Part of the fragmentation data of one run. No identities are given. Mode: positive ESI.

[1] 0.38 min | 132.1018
86.0965; 100
132.1033; 78
84.9611; 6
90.9488; 5

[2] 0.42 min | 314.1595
314.1639; 100
121.0652; 78
149.0614; 48
85.0317; 16
115.0586; 10
97.0211; 9
149.0267; 9
144.1026; 9
284.9205; 9
152.1065; 8

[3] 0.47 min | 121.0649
121.0628; 100
93.0685; 14
111.0253; 10
96.9980; 4

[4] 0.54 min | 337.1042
337.1085; 100
299.1206; 14
243.0501; 10
85.0327; 10
157.0800; 10
248.0773; 10
275.0745; 10
251.8444; 8
252.9397; 8
274.0137; 8

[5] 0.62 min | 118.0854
118.0850; 100
78.8720; 11

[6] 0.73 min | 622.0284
622.0282; 100
539.9990; 16
287.9491; 13
455.9803; 10
187.9473; 8
240.1199; 8
265.9839; 8
558.0133; 7
368.8449; 6
516.9759; 6

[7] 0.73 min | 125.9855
84.9598; 100
102.9713; 12
86.5824; 11
86.6027; 11

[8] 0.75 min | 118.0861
118.0854; 100
116.5272; 11

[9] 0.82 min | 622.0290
622.0284; 100
540.0035; 11
269.9385; 9
415.9659; 8
545.5236; 7
558.0038; 7
576.9993; 7
292.8344; 6
224.9302; 6
127.0323; 6

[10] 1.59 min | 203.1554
144.0793; 100
142.9657; 38
145.0861; 29
175.0384; 29
187.1320; 29
162.9838; 28
168.0283; 28
147.1178; 26
121.0992; 24
116.9751; 22

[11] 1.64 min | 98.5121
98.5113; 100
96.0102; 22
87.0072; 8
90.8236; 6

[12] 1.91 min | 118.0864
118.0866; 100
100.0457; 7

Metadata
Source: Citrus sinensis
Mass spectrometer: maXis 4G
Preparation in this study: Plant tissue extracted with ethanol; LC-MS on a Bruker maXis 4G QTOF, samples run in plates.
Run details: genotype: rootstock: Swingle; strain: Hamlin; health: Sick; hlb disease rating: 3.5; material: Budwood
Study: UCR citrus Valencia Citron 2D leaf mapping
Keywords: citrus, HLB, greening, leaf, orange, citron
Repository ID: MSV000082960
